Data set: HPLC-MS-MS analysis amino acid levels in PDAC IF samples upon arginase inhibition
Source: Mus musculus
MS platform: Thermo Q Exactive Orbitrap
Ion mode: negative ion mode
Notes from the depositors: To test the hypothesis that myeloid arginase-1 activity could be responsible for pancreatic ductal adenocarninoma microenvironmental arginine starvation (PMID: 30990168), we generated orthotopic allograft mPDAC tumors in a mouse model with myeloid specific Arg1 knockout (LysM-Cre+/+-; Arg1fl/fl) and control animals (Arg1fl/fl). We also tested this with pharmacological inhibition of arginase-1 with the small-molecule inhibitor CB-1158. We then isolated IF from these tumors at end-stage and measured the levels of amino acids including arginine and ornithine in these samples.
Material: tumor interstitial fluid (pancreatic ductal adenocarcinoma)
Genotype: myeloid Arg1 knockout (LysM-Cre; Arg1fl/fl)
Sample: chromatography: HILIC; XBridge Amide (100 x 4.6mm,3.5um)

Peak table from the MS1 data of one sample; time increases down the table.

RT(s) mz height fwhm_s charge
521 242.080 4.6e6 13 1
521 302.101 1.5e6 13 1
523 403.149 8.6e6 9 1
523 92.048 2.5e6 12 -
523 77.029 1.7e6 7 -
523 292.072 1.4e6 14 1
523 324.094 1.3e6 12 1
524 146.046 1.9e8 12 1
524 128.035 2.8e7 13 1
524 74.025 2.1e7 7 -
524 152.060 1.1e7 12 -
524 102.056 3.0e6 12 1
525 114.056 3.6e6 36 -
527 89.025 8.5e7 16 -
527 133.009 1.5e6 16 -
527 255.233 1.3e6 154 1
527 116.047 9.2e5 13 -
527 402.165 9.1e5 10 -
527 389.133 8.7e5 9 1
528 193.035 1.3e6 10 1
528 175.036 1.3e6 10 -
530 74.025 3.6e7 13 1
530 77.029 3.0e6 10 -
531 132.030 7.9e7 12 1
531 137.041 1.1e7 12 -
531 160.062 3.6e6 12 1
533 145.062 7.3e7 12 1
533 214.049 3.4e7 12 1
533 127.051 1.0e7 12 1
533 346.056 7.7e6 14 1
533 109.041 1.2e6 13 -
534 112.052 3.7e6 39 1
534 283.264 1.4e6 149 -
534 191.020 8.4e5 22 -
536 118.051 3.0e6 16 -
537 104.035 8.2e6 6 -
539 171.006 1.6e7 13 1
539 88.041 1.1e7 14 -
539 168.991 5.0e6 11 1
539 175.025 1.3e6 9 1
540 154.062 1.3e7 7 1
540 96.969 2.7e6 11 -
540 229.012 1.4e6 14 1
541 179.105 3.5e7 12 1
541 131.046 9.6e6 12 1
541 174.088 5.0e6 12 1
541 323.029 1.8e6 14 1
541 178.102 1.1e6 12 -
541 187.042 9.6e5 6 -
543 89.025 9.4e7 14 1
543 163.074 2.0e7 9 -
543 136.099 1.7e7 12 -
543 108.042 8.5e6 10 -
543 103.040 3.7e6 29 -
543 124.007 3.4e6 4 -
543 131.083 2.4e6 12 1
546 277.082 2.1e6 10 1
546 119.017 1.2e6 7 -
546 179.038 1.2e6 9 1
547 341.109 2.4e6 12 1
547 401.130 2.1e6 12 1
547 161.045 1.6e6 13 1
547 202.012 1.2e6 10 1
547 96.960 8.6e5 4 -
549 88.041 6.0e6 17 -
549 60.017 3.1e6 39 -
550 101.024 1.3e6 22 -
550 156.984 1.3e6 7 -
551 60.017 3.0e6 7 1
551 96.960 1.4e6 7 -
553 187.001 3.4e6 17 1
554 352.945 1.6e7 12 1
554 142.975 7.8e6 17 1
554 450.922 6.9e6 12 1
554 132.946 2.1e6 17 1
554 156.986 1.4e6 11 -
554 338.929 9.0e5 13 1
556 254.968 1.2e7 14 1
557 156.991 2.1e8 19 1
557 60.017 3.3e6 19 1
557 74.025 2.4e6 7 -
557 114.056 2.0e6 16 -
559 61.018 1.5e6 13 -
562 336.971 1.8e7 10 1
562 434.948 7.9e6 10 1
562 322.955 8.5e5 11 -
563 238.994 1.8e7 16 1
564 418.974 1.3e7 11 1
564 239.077 7.9e6 13 1
564 179.056 5.9e6 13 1
564 306.981 1.1e6 23 1
566 88.041 2.9e6 17 -
567 141.062 1.6e6 14 -
567 140.970 9.7e5 18 -
567 140.998 9.1e5 11 -
569 320.997 3.1e7 24 1
569 388.985 9.7e5 25 1
570 141.017 5.1e8 13 -
570 403.000 2.3e7 25 1
570 60.017 3.3e6 10 -
570 486.007 1.5e6 28 -
573 89.025 2.7e7 20 -
574 141.023 3.5e6 65 -
574 118.970 9.7e5 66 -
576 127.001 1.6e7 39 1
576 485.003 1.2e7 27 -
576 171.028 4.8e6 58 1
576 209.004 2.3e6 48 1
577 141.017 5.6e8 7 1
577 223.020 8.8e7 52 1
577 305.023 8.6e7 45 1
577 387.026 5.4e7 42 1
577 469.029 2.1e7 36 1
577 291.007 3.1e6 32 -
577 455.014 9.9e5 41 -
578 373.011 2.0e6 32 1
580 141.024 1.7e6 53 -
580 141.036 1.0e6 9 -
581 116.972 3.1e6 32 1
581 140.972 1.5e6 25 1
581 140.998 1.0e6 14 -
583 60.017 3.2e6 6 -
583 141.026 8.5e5 56 -
584 178.973 1.2e6 64 -
584 225.024 1.1e6 49 1
585 141.062 1.6e6 21 -
590 141.037 8.9e5 11 -
591 60.017 3.5e6 17 -
591 88.041 2.1e6 18 -
591 140.998 8.6e5 14 -
595 141.012 3.6e6 35 -
597 60.017 3.1e6 9 -
598 140.012 2.5e6 18 -
601 60.017 3.6e6 14 -
602 222.015 1.7e6 44 -
604 127.001 1.1e7 17 -
604 88.041 2.0e6 8 -
605 89.025 2.1e7 10 -
605 116.972 2.8e6 12 -
607 140.972 1.3e6 18 -
609 140.012 2.8e6 10 -
609 61.018 2.0e6 7 -
611 60.017 2.7e6 10 -
615 88.041 2.1e6 14 -
616 116.972 2.3e6 13 -
616 96.969 1.4e6 53 -
616 141.062 1.1e6 30 -
616 140.971 9.2e5 6 -
619 60.017 2.9e6 6 -
621 141.012 1.6e6 10 -
622 116.072 2.2e6 12 -
623 89.025 2.9e7 17 -
623 61.018 2.0e6 6 -
625 88.041 2.3e6 14 -
626 179.038 4.6e6 7 1
626 119.017 4.5e6 7 1
626 116.973 1.8e6 13 -
626 221.031 1.2e6 6 -
628 60.017 3.0e6 4 -
628 155.002 1.9e6 23 -
629 140.012 3.7e6 19 -
629 195.051 1.7e6 16 1
629 133.014 8.7e5 4 -
631 74.025 8.6e5 40 -
632 61.988 1.6e6 19 -
632 103.040 1.6e6 42 -
634 89.025 2.9e7 18 -
634 60.017 2.8e6 24 -
634 96.969 2.4e6 13 -
634 88.041 2.1e6 7 -
634 65.014 9.3e5 12 -
638 88.041 2.1e6 7 -
638 155.002 1.9e6 6 -
638 90.028 9.3e5 8 -
640 242.080 3.8e6 57 1
640 116.072 2.1e6 34 -
640 168.043 1.8e6 51 1
644 61.018 1.8e6 45 -
648 133.014 5.9e6 34 -
648 96.970 2.9e6 24 -
650 89.025 2.8e7 18 -
650 61.988 1.6e6 9 -
651 114.056 1.1e6 81 -
656 89.025 2.7e7 15 -
656 60.017 2.4e6 11 -
661 65.014 1.1e6 27 -
662 96.970 2.3e6 6 -
664 155.002 2.0e6 26 -
664 128.035 1.2e6 37 -
671 156.991 5.3e6 63 -
677 61.988 1.8e6 9 -
679 89.025 2.8e7 9 -
679 133.014 6.8e6 85 1
679 137.105 9.4e5 15 -
679 112.052 8.7e5 20 -
680 96.970 2.5e6 17 -
680 88.041 1.9e6 14 -
682 140.012 1.5e6 17 1
682 98.972 9.7e5 18 -
689 96.970 3.0e6 9 -
